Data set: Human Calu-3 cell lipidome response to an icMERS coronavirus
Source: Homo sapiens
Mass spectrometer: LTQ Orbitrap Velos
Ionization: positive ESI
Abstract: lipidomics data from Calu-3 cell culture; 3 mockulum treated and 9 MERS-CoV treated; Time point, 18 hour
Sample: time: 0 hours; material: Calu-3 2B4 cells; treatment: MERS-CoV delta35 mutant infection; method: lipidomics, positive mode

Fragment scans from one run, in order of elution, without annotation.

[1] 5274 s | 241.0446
109.1013 [32] 138.9844 [38]
139.9685 [272] 139.9974 [826]
140.9821 [55] 158.0075 [80]
163.9685 [255] 163.9973 [355]
165.9652 [28] 177.0086 [71]
180.9949 [206] 181.0239 [581]
181.9791 [999] 182.0087 [62]
182.9920 [478] 187.0041 [44]
199.0354 [76] 199.9892 [35]

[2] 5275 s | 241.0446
127.0656 [12] 139.0703 [15]
153.1250 [30] 163.0170 [18]
167.1400 [20] 169.1916 [12]
171.1380 [17] 181.0095 [999]
181.9270 [714] 183.0117 [88]
184.2357 [41] 185.1560 [12]
195.1688 [24] 198.2081 [12]
199.0850 [98] 200.0218 [27]
223.1996 [481] 224.1976 [37]

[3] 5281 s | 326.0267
86.0728 [26] 111.0988 [23]
193.2278 [43] 211.2594 [28]
224.2719 [45] 225.1758 [37]
241.1307 [43] 245.0750 [51]
264.2206 [36] 266.0226 [999]
267.0051 [506] 268.2113 [55]
284.0915 [24] 290.2335 [48]
307.3463 [81] 308.3369 [320]
309.2617 [134] 318.2060 [29]

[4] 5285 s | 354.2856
103.0071 [999] 153.0463 [22]
175.0479 [633] 182.0008 [21]
223.0985 [41] 253.2137 [35]
267.2151 [78] 269.3241 [60]
273.1434 [23] 277.2689 [29]
287.0560 [25] 294.1877 [122]
295.1066 [97] 296.3066 [74]
297.2675 [47] 336.2993 [377]
337.2621 [488] 338.0654 [37]

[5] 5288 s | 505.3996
347.2818 [57] 417.3441 [182]
420.1078 [72] 421.2717 [73]
423.2230 [134] 430.3366 [54]
431.3757 [70] 433.3870 [58]
445.4138 [162] 446.5442 [64]
447.3066 [181] 459.4487 [58]
463.2730 [71] 469.6729 [162]
487.4264 [999] 488.4938 [396]
496.8540 [378] 497.5154 [107]

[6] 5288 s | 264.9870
207.9753 [11] 221.9924 [53]
222.9768 [999] 223.9781 [793]
224.9788 [267] 247.9729 [18]
248.9727 [13] 264.9869 [821]

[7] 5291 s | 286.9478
91.8714 [25] 97.0042 [26]
104.9920 [999] 177.0676 [419]
213.1127 [25]

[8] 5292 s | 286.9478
104.9186 [999] 110.1126 [51]
169.2031 [56] 177.1093 [213]
187.0508 [53] 197.2119 [69]
203.1739 [69] 204.9081 [110]
209.2033 [49] 226.1679 [48]
227.1560 [206] 228.1910 [63]
229.0217 [187] 244.1501 [125]
245.1432 [104] 259.2225 [68]
269.2216 [443] 270.2828 [70]

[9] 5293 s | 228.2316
111.0276 [96] 114.0322 [67]
123.0201 [58] 128.1204 [875]
153.1667 [101] 155.0114 [53]
164.1715 [57] 168.0355 [315]
170.2086 [269] 171.1695 [180]
182.1633 [106] 186.1003 [439]
187.1028 [255] 192.0830 [272]
193.1780 [248] 200.1388 [148]
210.1478 [999] 211.0634 [230]

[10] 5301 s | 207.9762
116.0142 [13] 148.1113 [15]
165.9755 [15] 166.0867 [38]
180.1091 [17] 190.1223 [22]
207.9761 [999]

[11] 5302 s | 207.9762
110.0935 [124] 112.0144 [343]
116.1341 [376] 119.9359 [69]
124.0573 [61] 134.0982 [316]
135.1352 [90] 145.0938 [211]
148.1304 [165] 162.0977 [219]
163.0738 [159] 164.1073 [60]
166.1566 [549] 166.8856 [220]
180.1630 [573] 190.1966 [999]
191.1277 [717] 193.0270 [72]

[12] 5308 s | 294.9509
109.1010 [641] 138.0009 [999]
141.9215 [351] 179.0278 [703]
201.0942 [443] 207.0986 [925]
210.8647 [336] 237.0575 [642]
237.1089 [464] 277.2119 [537]
294.9530 [859]

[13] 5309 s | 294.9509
137.1333 [121] 178.9836 [212]
207.1294 [84] 213.0223 [87]
221.0990 [65] 235.1519 [278]
236.2689 [106] 237.1090 [142]
241.2286 [70] 249.2568 [115]
251.2352 [77] 253.0938 [70]
259.1725 [62] 263.3130 [78]
267.2466 [114] 276.2708 [112]
277.2741 [999] 278.1956 [114]

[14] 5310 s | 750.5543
364.2240 [287] 387.2667 [322]
390.3324 [415] 392.3691 [191]
546.7966 [302] 561.4319 [180]
572.3539 [167] 663.9709 [171]
664.8237 [247] 665.7071 [363]
687.7975 [192] 690.6940 [355]
691.6929 [156] 692.5078 [196]
693.3275 [296] 708.9081 [246]
732.5165 [999] 733.5392 [476]

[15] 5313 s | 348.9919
92.0378 [347] 104.9921 [866]
113.1171 [406] 114.0417 [392]
178.9239 [368] 184.9852 [562]
203.0179 [408] 220.2464 [342]
288.9832 [999]

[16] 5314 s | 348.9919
148.9984 [59] 186.9127 [67]
189.1846 [61] 217.1898 [73]
233.1855 [141] 237.1106 [60]
243.1885 [96] 247.0952 [78]
267.0426 [229] 289.1214 [241]
290.1716 [65] 291.1080 [143]
303.3220 [224] 307.1798 [74]
313.1847 [72] 321.2362 [135]
331.2827 [999] 332.2052 [135]

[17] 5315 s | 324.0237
164.0475 [65] 179.0311 [84]
180.1208 [141] 181.0591 [82]
204.1598 [61] 209.0474 [66]
236.2237 [107] 239.0068 [106]
250.2948 [82] 264.0186 [949]
264.9863 [999] 266.0522 [286]
267.1012 [80] 280.2418 [72]
289.2247 [126] 305.3046 [164]
306.2743 [769] 307.2942 [283]

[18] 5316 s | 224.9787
111.0113 [96] 123.0264 [89]
124.1092 [60] 124.9890 [47]
137.1037 [66] 151.1268 [77]
165.0856 [153] 167.0388 [88]
168.0885 [70] 169.0995 [56]
179.1392 [299] 182.1214 [116]
183.0653 [143] 183.9284 [49]
189.0060 [77] 197.1182 [70]
207.1051 [999] 208.1127 [141]

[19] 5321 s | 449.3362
85.0352 [219] 99.0960 [263]
141.1263 [550] 142.0429 [346]
290.1522 [703] 291.1325 [443]
308.2146 [163] 309.2116 [274]
364.0913 [165] 365.0583 [178]
367.1331 [327] 389.1724 [590]
390.1469 [296] 391.0141 [340]
403.4123 [170] 407.3224 [157]
431.4586 [999] 432.3778 [530]

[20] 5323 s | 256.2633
125.0184 [71] 154.1866 [61]
170.1532 [53] 170.9844 [73]
175.0533 [80] 182.1020 [62]
196.2468 [182] 197.1114 [142]
198.2241 [155] 210.1661 [145]
211.2000 [127] 214.0818 [252]
215.0750 [74] 220.2188 [114]
226.1449 [56] 238.2228 [999]
239.1867 [613] 240.2544 [75]

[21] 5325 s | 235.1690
123.0622 [22] 132.9706 [23]
147.0931 [21] 159.1184 [37]
161.0367 [29] 175.0107 [94]
176.0147 [41] 177.0536 [26]
178.2047 [34] 179.1607 [191]
180.0034 [20] 189.1129 [87]
192.9404 [999] 193.9855 [70]
200.1713 [26] 207.1725 [51]
217.1198 [442] 218.1869 [49]

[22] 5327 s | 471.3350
267.1378 [290] 270.2892 [216]
271.2598 [650] 283.2151 [268]
287.0684 [372] 289.2468 [349]
301.1273 [223] 329.1505 [245]
339.2857 [478] 350.1129 [276]
383.3603 [517] 386.8978 [425]
397.3135 [405] 411.2495 [633]
412.3005 [512] 413.3092 [354]
453.3846 [999] 454.3341 [635]

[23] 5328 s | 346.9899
123.0905 [57] 151.0825 [79]
186.9348 [113] 203.0855 [76]
205.0652 [69] 211.2523 [67]
219.0689 [89] 233.2439 [93]
243.1637 [83] 257.1925 [96]
265.1466 [89] 287.1913 [189]
289.0483 [124] 291.0768 [103]
301.2795 [61] 319.2986 [74]
328.1258 [89] 329.3211 [999]

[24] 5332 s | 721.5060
184.0453 [253] 397.2012 [207]
500.9424 [209] 521.3158 [176]
607.0630 [171] 636.2473 [192]
637.2661 [328] 640.2251 [182]
661.4492 [605] 662.3062 [340]
663.5482 [426] 664.5466 [171]
680.1491 [228] 691.6882 [330]
702.8204 [391] 703.6534 [999]
704.6721 [336] 705.6358 [390]

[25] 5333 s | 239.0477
116.9680 [218] 117.9712 [96]
133.0855 [27] 138.0004 [633]
138.9852 [42] 156.0113 [48]
162.0005 [307] 179.0269 [999]
179.1162 [22] 180.0109 [67]
180.9950 [463] 182.1538 [105]
195.0356 [50] 196.0395 [286]
196.1693 [26] 197.0407 [662]
221.2013 [35] 222.1856 [30]

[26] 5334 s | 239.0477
85.0553 [17] 111.0735 [19]
123.0743 [15] 124.0890 [23]
133.1006 [69] 151.1395 [31]
165.0554 [17] 177.1841 [34]
178.9633 [999] 180.0674 [65]
181.1486 [59] 182.1826 [33]
193.1822 [58] 195.1620 [70]
196.0982 [116] 197.1068 [423]
221.1549 [421] 222.1146 [120]

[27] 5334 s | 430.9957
98.9839 [999] 104.9920 [215]
142.1786 [24] 196.8820 [23]
208.9528 [176] 210.9499 [55]
240.9505 [27] 265.2514 [24]
311.2943 [274] 312.3005 [51]
377.1231 [26] 419.4923 [24]

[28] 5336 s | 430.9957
104.9702 [54] 208.9733 [162]
210.8690 [77] 311.3478 [361]
312.3235 [59] 318.8732 [465]
320.0842 [75] 320.9284 [999]
321.9592 [59] 343.0582 [239]
346.3266 [76] 349.0494 [203]
371.0432 [242] 372.9312 [134]
385.2803 [53] 395.0553 [81]
412.8125 [212] 414.3534 [81]

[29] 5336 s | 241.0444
109.1017 [33] 138.9847 [42]
139.9684 [303] 139.9973 [861]
140.9810 [95] 158.0077 [96]
162.9866 [38] 163.9684 [297]
163.9973 [369] 165.9652 [35]
177.0083 [86] 180.9949 [172]
181.0237 [666] 181.9790 [999]
182.0088 [67] 182.9919 [462]
199.0344 [54] 199.9900 [43]

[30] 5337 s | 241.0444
123.1352 [24] 125.0898 [37]
139.1115 [22] 149.0808 [17]
180.0771 [27] 180.9573 [999]
181.9123 [639] 183.0196 [120]
195.1841 [48] 196.1336 [18]
197.0103 [17] 198.0766 [31]
199.0580 [82] 200.0396 [25]
205.1917 [54] 213.1752 [30]
223.1422 [375] 224.1619 [22]

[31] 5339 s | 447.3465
83.0971 [12] 85.0243 [234]
99.0308 [192] 139.8842 [12]
141.0673 [806] 148.9193 [61]
167.0107 [17] 287.2233 [15]
289.1526 [999] 307.2124 [340]
387.2260 [35] 389.2234 [12]
429.3768 [42] 431.2518 [40]

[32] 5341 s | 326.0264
227.0015 [51] 233.1093 [35]
238.1250 [75] 244.0193 [38]
244.9538 [38] 255.2212 [52]
263.0948 [63] 265.9262 [999]
266.9422 [608] 268.0836 [43]
270.1100 [49] 280.3180 [32]
284.0797 [80] 290.0995 [46]
291.0916 [45] 307.2424 [37]
308.1738 [337] 309.1999 [247]

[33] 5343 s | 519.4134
311.2489 [111] 325.2313 [100]
337.2927 [84] 347.3716 [76]
414.1932 [90] 417.4167 [89]
433.9525 [196] 437.2604 [104]
445.2665 [113] 459.2490 [726]
460.1152 [127] 461.2743 [208]
473.4022 [153] 483.2665 [79]
501.3968 [999] 502.4486 [325]
503.2840 [140] 510.7829 [175]

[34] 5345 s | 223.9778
110.1501 [379] 116.0233 [249]
124.0616 [411] 140.1806 [99]
141.1485 [115] 148.0189 [256]
149.0521 [107] 164.0646 [642]
164.9744 [230] 166.0487 [278]
167.1450 [205] 177.9983 [513]
182.0493 [268] 189.1289 [121]
205.1516 [141] 206.1841 [999]
207.1449 [430] 207.9485 [122]

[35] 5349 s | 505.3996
251.1807 [51] 269.1541 [52]
375.4644 [69] 417.4253 [70]
420.1055 [91] 420.9800 [61]
423.1270 [88] 424.1310 [79]
431.3769 [49] 445.2590 [288]
446.2397 [54] 447.1655 [159]
464.2729 [66] 475.4447 [46]
487.4507 [999] 488.5475 [93]
497.1953 [166] 499.4874 [66]

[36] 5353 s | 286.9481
104.9921 [999] 163.9507 [20]
176.1672 [19] 177.0677 [250]
204.9569 [26] 205.0447 [30]
280.1227 [19]

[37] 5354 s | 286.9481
104.9375 [999] 152.1881 [55]
156.1954 [45] 163.1707 [39]
177.1128 [90] 205.0605 [102]
211.2169 [72] 225.0806 [69]
227.1705 [154] 229.0157 [100]
231.2813 [31] 244.1771 [56]
245.1727 [72] 251.2992 [36]
258.2134 [71] 268.2500 [63]
269.1970 [338] 270.1766 [100]

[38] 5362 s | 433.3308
85.1108 [258] 127.0928 [389]
141.0707 [386] 210.9760 [106]
269.0162 [377] 274.9961 [383]
289.0630 [530] 293.1989 [133]
307.2027 [109] 318.8193 [167]
320.9194 [670] 322.9142 [516]
349.0990 [105] 350.8506 [133]
375.3396 [165] 415.3173 [574]
416.3216 [360] 433.3365 [999]

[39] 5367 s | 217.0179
59.0406 [104] 109.8882 [62]
111.0319 [105] 123.0233 [50]
130.1450 [119] 132.9286 [109]
155.0829 [371] 157.1170 [728]
157.9725 [156] 158.9190 [49]
161.1910 [66] 173.0880 [920]
174.0317 [123] 175.0478 [85]
175.9763 [75] 182.0019 [39]
199.0892 [999] 200.1656 [43]

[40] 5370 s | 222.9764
99.1152 [45] 109.0941 [80]
121.1500 [59] 123.1182 [67]
126.1658 [59] 135.0965 [85]
137.1439 [64] 149.0789 [54]
161.0754 [70] 163.0893 [101]
164.9928 [174] 177.1449 [142]
181.1765 [136] 182.0685 [128]
187.1543 [120] 205.1764 [999]
206.1805 [119] 207.0404 [89]

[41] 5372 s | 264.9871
205.9716 [12] 221.9927 [59]
222.9769 [999] 223.9781 [817]
224.9789 [257] 247.2428 [14]
247.9720 [22] 248.9751 [12]
264.9871 [861]

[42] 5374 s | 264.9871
109.0380 [57] 123.1011 [73]
137.1004 [50] 153.0866 [52]
163.1296 [71] 166.1115 [45]
173.0310 [68] 177.0916 [83]
205.1038 [233] 207.0378 [68]
208.1154 [71] 209.1402 [114]
219.0772 [188] 223.1513 [115]
229.2537 [47] 237.1238 [107]
247.1113 [999] 248.0821 [117]

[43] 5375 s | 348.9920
148.9024 [72] 167.0435 [87]
187.0539 [110] 195.0688 [123]
205.2527 [77] 233.2959 [61]
267.0210 [149] 285.2988 [73]
289.0747 [311] 291.1123 [270]
303.2871 [62] 305.1555 [213]
306.1962 [83] 307.2546 [103]
313.2986 [95] 321.3360 [81]
331.1822 [999] 335.1627 [69]

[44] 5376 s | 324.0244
136.9325 [64] 180.1409 [196]
181.1989 [84] 235.1584 [109]
239.0643 [158] 242.8300 [181]
250.2093 [96] 261.3199 [70]
264.0496 [983] 265.0009 [999]
266.0503 [287] 267.0488 [195]
278.2881 [136] 282.2273 [102]
288.2504 [88] 305.3271 [237]
306.2520 [575] 307.3031 [231]

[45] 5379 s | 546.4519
292.1522 [45] 361.1457 [37]
371.3254 [48] 447.3977 [61]
461.4134 [51] 463.9963 [98]
465.2814 [85] 473.4879 [41]
486.4529 [79] 487.4289 [97]
488.2823 [100] 489.3258 [48]
503.2229 [70] 511.3564 [106]
528.4246 [234] 529.4791 [999]
530.4676 [71] 538.0146 [77]

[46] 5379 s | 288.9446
104.9920 [999] 106.0860 [363]
116.9102 [37] 172.9712 [207]
174.9140 [169] 207.9646 [39]
227.2003 [270] 229.0315 [45]
258.7278 [34] 262.3167 [33]
267.1478 [29] 270.2431 [35]
272.3231 [34]

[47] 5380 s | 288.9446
88.1152 [139] 105.0271 [999]
106.0426 [693] 157.1266 [87]
161.1478 [77] 177.1285 [69]
205.1008 [75] 206.9547 [99]
225.2778 [77] 228.1618 [131]
229.1164 [445] 230.1117 [94]
231.1589 [215] 245.1507 [274]
245.9378 [126] 247.1533 [183]
271.3110 [788] 272.2112 [308]

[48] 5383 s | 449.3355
85.1163 [103] 141.0927 [366]
142.0344 [226] 151.0620 [99]
289.3026 [219] 290.1274 [343]
291.1281 [560] 308.2297 [152]
343.1868 [99] 367.2589 [168]
388.6836 [121] 389.3603 [508]
391.1809 [300] 405.4500 [188]
406.6544 [99] 413.3835 [121]
431.3243 [999] 432.2414 [332]

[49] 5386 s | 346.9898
186.9904 [193] 189.1058 [161]
208.9880 [137] 219.2380 [125]
243.1482 [87] 251.0929 [118]
264.9694 [166] 275.1988 [220]
285.2060 [157] 287.1003 [226]
288.1773 [164] 289.1792 [290]
301.2260 [179] 305.9629 [93]
311.2600 [166] 319.2330 [160]
329.2914 [999] 330.2759 [204]

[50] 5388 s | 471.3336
186.9898 [174] 270.1846 [132]
271.2576 [232] 325.1765 [127]
339.2032 [147] 355.2337 [133]
383.2293 [231] 386.1999 [261]
387.2359 [268] 389.1357 [208]
397.4011 [176] 411.3066 [436]
412.1525 [224] 413.2806 [557]
425.2699 [152] 435.3857 [151]
453.3670 [999] 454.3661 [397]

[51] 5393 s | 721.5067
184.0269 [204] 292.2299 [183]
397.3421 [161] 465.7063 [165]
503.3622 [234] 637.4850 [280]
639.4464 [163] 644.1080 [163]
659.4961 [212] 661.5320 [631]
663.6273 [635] 675.3099 [185]
677.4624 [199] 680.5005 [200]
691.5834 [321] 695.0270 [179]
703.4451 [999] 704.7119 [672]

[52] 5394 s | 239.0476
116.9678 [240] 117.9711 [82]
133.0851 [25] 138.0003 [609]
138.9842 [29] 156.0112 [52]
162.0005 [295] 179.0269 [999]
180.0116 [46] 180.9949 [444]
182.1540 [105] 195.0357 [49]
196.0394 [300] 196.1697 [24]
197.0406 [651] 221.1523 [20]
221.2006 [39] 222.1848 [40]

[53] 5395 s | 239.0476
113.1362 [21] 123.1266 [25]
124.1425 [31] 133.0636 [72]
138.1251 [27] 177.1992 [57]
178.9957 [999] 180.0461 [32]
181.0867 [89] 182.0787 [70]
193.1961 [49] 195.0561 [63]
196.0043 [198] 196.9885 [380]
203.1604 [28] 211.2701 [21]
221.1510 [355] 222.2063 [41]

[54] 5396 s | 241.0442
122.9703 [44] 139.9684 [437]
139.9973 [999] 140.9812 [134]
141.9651 [63] 158.0077 [105]
162.9845 [44] 163.9685 [354]
163.9972 [402] 165.9655 [70]
177.0086 [123] 180.9947 [195]
181.0239 [421] 181.9790 [793]
182.0083 [44] 182.9919 [550]
187.0039 [84] 199.0345 [46]

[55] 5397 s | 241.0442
81.0870 [16] 109.1474 [17]
111.0996 [18] 139.1145 [29]
141.1467 [16] 152.9862 [27]
155.0854 [22] 179.1024 [16]
180.9895 [999] 181.9414 [729]
183.0632 [114] 184.1571 [22]
195.1610 [62] 199.1418 [53]
199.9787 [27] 205.1411 [113]
223.1418 [405] 224.1290 [46]

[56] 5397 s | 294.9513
99.9760 [142] 117.8802 [196]
137.1079 [182] 138.0007 [295]
141.8498 [193] 149.1323 [277]
178.9738 [288] 179.0265 [715]
207.0976 [293] 237.1068 [174]
245.8987 [177] 277.2118 [282]
291.8414 [218] 294.9519 [999]

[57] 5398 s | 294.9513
157.1713 [63] 179.0675 [52]
181.1527 [56] 195.1881 [54]
207.0516 [104] 219.1360 [70]
235.0889 [130] 235.8363 [59]
237.1793 [72] 249.1745 [118]
251.2595 [45] 252.1837 [49]
253.2253 [115] 259.2479 [145]
267.2061 [65] 276.1927 [175]
277.1623 [999] 278.2368 [195]

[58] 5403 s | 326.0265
182.0809 [86] 183.1895 [57]
185.1413 [42] 212.2017 [47]
238.0405 [60] 241.0011 [49]
251.0695 [83] 265.0749 [48]
266.0096 [999] 267.0053 [651]
268.1243 [92] 269.1785 [55]
280.1039 [39] 284.2052 [103]
290.1592 [63] 307.2409 [70]
308.2008 [375] 309.1786 [166]

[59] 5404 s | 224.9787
109.0271 [57] 123.0553 [74]
124.0650 [43] 137.0899 [43]
139.0272 [50] 151.1519 [88]
165.0978 [107] 167.0364 [76]
168.1970 [71] 169.1263 [45]
179.0867 [238] 182.1682 [63]
183.0712 [183] 183.8207 [122]
189.1572 [44] 197.1306 [60]
207.1317 [999] 208.1135 [215]

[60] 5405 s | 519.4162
197.1653 [52] 325.1768 [53]
355.2399 [71] 435.0145 [87]
437.3640 [139] 457.4518 [63]
458.1326 [54] 459.4029 [314]
460.4547 [52] 461.2262 [281]
473.2950 [85] 475.2326 [90]
483.4164 [93] 489.7004 [55]
501.4816 [999] 502.3415 [178]
503.3336 [106] 511.4685 [62]

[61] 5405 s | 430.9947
98.9838 [999] 104.9920 [327]
109.1093 [34] 138.0741 [32]
208.9529 [461] 210.9501 [220]
236.1837 [37] 303.8363 [30]
311.2937 [277] 312.2937 [46]
318.9166 [39] 320.9192 [89]
339.7553 [38] 340.7484 [39]
343.0146 [58] 361.0285 [39]
397.0130 [32] 397.4126 [37]

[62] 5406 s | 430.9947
104.9249 [63] 208.8908 [94]
237.1147 [81] 311.1996 [280]
312.2822 [96] 318.8964 [504]
320.0670 [84] 320.8916 [999]
321.9086 [143] 342.9959 [129]
346.1369 [58] 348.9796 [236]
370.1950 [79] 371.1240 [195]
373.0668 [122] 387.0441 [70]
413.3529 [383] 414.1525 [160]
